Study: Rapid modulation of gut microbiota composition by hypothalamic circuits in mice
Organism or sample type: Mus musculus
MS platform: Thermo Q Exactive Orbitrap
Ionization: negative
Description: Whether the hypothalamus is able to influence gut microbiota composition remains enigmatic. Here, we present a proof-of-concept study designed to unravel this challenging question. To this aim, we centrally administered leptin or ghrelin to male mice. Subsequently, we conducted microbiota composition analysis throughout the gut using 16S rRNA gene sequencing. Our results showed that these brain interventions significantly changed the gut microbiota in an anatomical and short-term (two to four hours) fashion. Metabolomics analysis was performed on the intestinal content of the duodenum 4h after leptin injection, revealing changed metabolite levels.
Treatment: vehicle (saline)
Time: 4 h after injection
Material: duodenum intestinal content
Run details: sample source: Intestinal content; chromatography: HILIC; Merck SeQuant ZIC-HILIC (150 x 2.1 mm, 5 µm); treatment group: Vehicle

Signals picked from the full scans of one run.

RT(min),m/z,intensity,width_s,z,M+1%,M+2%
25.91,312.9290,3.0e4,26,-,-,-
25.97,186.8984,4.0e5,193,-,-,-
25.97,122.8956,3.1e5,173,-,-,-
25.97,168.8880,2.7e5,170,-,-,-
25.97,170.8342,2.1e5,96,-,-,-
25.97,182.9829,1.8e5,26,-,-,-
25.97,213.8840,1.8e5,202,-,-,-
25.97,91.0288,1.4e5,42,-,-,-
25.97,163.8739,1.3e5,180,-,-,-
25.97,240.9023,1.1e5,145,-,-,-
25.97,210.8678,9.3e4,128,-,-,-
25.97,187.8549,7.4e4,22,-,-,-
25.97,174.8296,5.6e4,71,-,-,-
25.97,295.2279,5.4e4,205,-,-,-
25.97,299.9309,4.1e4,74,-,-,-
25.97,192.0674,3.6e4,19,-,-,-
25.97,143.0362,3.3e4,26,-,-,-
25.97,165.0314,2.9e4,32,-,-,-
26.02,161.8768,7.4e5,231,-,-,-
26.02,86.0001,4.0e5,135,-,-,-
26.02,180.9006,1.6e5,234,-,-,-
26.02,170.8717,1.5e5,218,-,-,-
26.02,224.9091,1.3e5,173,-,-,-
26.02,240.9111,9.5e4,87,-,-,-
26.02,255.2326,4.6e4,48,-,-,-
26.02,153.9011,4.4e4,99,-,-,-
26.02,139.8738,4.3e4,100,-,-,-
26.02,164.9581,4.3e4,55,-,-,-
26.02,180.0675,4.2e4,80,-,-,-
26.02,119.0362,3.7e4,138,-,-,-
26.02,183.0040,3.5e4,35,-,-,-
26.02,185.0938,3.4e4,42,-,-,-
26.02,135.0519,3.0e4,22,-,-,-
26.08,182.9811,1.5e5,58,-,-,-
26.08,168.8372,1.2e5,99,-,-,-
26.08,187.8531,1.1e5,106,-,-,-
26.08,126.8823,7.5e4,132,-,-,-
26.08,145.9509,6.5e4,292,-,-,-
26.08,162.8332,5.3e4,112,-,-,-
26.08,238.9320,4.2e4,100,-,-,-
26.08,126.9063,4.0e4,58,-,-,-
26.08,188.8586,4.0e4,83,-,-,-
26.08,156.0677,3.9e4,32,-,-,-
26.08,118.0172,3.8e4,35,-,-,-
26.08,226.8245,3.5e4,26,-,-,-
26.08,155.0474,2.7e4,16,-,-,-
26.13,178.9213,6.8e4,26,-,-,-
26.13,160.8363,5.2e4,35,-,-,-
26.13,228.0646,5.1e4,42,-,-,-
26.13,220.9625,4.1e4,38,-,-,-
26.13,98.0256,3.3e4,26,-,-,-
26.18,182.9962,1.3e5,32,-,-,-
26.18,172.8311,1.1e5,54,-,-,-
26.24,157.8844,1.1e5,167,-,-,-
26.24,146.9609,8.5e4,67,-,-,-
26.24,91.9909,5.9e4,77,-,-,-
26.24,184.8953,2.9e4,22,-,-,-
26.29,222.8303,8.2e4,103,-,-,-
26.29,142.9829,5.9e4,135,-,-,-
26.34,141.8691,4.7e5,273,-,-,-
26.34,90.9814,3.3e5,22,-,-,-
26.34,82.9466,5.1e4,173,-,-,-
26.34,73.9707,3.7e4,112,-,-,-
26.34,115.0161,2.9e4,29,-,-,-
26.40,207.9191,1.8e5,218,-,-,-
26.40,447.2749,3.7e4,19,-,-,-
26.40,237.9505,3.5e4,39,-,-,-
26.40,172.0276,3.1e4,22,-,-,-
26.40,136.8958,2.7e4,42,-,-,-
26.40,184.0732,2.6e4,55,-,-,-
26.45,68.9954,4.9e5,16,-,-,-
26.45,92.0351,6.9e4,80,-,-,-
26.50,186.8649,1.4e5,173,-,-,-
26.50,192.0675,4.4e4,22,-,-,-
26.50,163.9300,3.2e4,19,-,-,-
26.50,307.8725,2.8e4,29,-,-,-
26.56,182.9977,1.8e5,61,-,-,-
26.56,146.9740,8.9e4,26,-,-,-
26.56,189.8707,6.1e4,180,-,-,-
26.56,183.0050,5.8e4,48,-,-,-
26.56,188.9338,5.5e4,112,-,-,-
26.56,272.9117,4.2e4,54,-,-,-
26.56,162.8772,2.8e4,26,-,-,-
26.56,286.1404,2.6e4,26,-,-,-
26.61,68.9958,5.5e5,16,-,-,-
26.61,284.8378,4.5e4,64,-,-,-
26.61,248.8870,4.3e4,218,-,-,-
26.61,228.9042,4.0e4,68,-,-,-
26.66,90.9805,3.5e5,19,-,-,-
26.66,116.9299,2.6e5,48,-,-,-
26.66,315.8334,2.3e5,55,-,-,-
26.66,190.8595,2.2e5,257,-,-,-
26.66,219.8459,1.6e5,58,-,-,-
26.66,317.8304,1.3e5,77,-,-,-
26.66,256.8219,1.2e5,48,-,-,-
26.66,221.8427,1.2e5,52,-,-,-
26.66,265.8505,1.1e5,52,-,-,-
26.66,253.8268,1.0e5,58,-,-,-
26.66,258.8188,1.0e5,58,-,-,-
26.66,282.8411,8.3e4,55,-,-,-
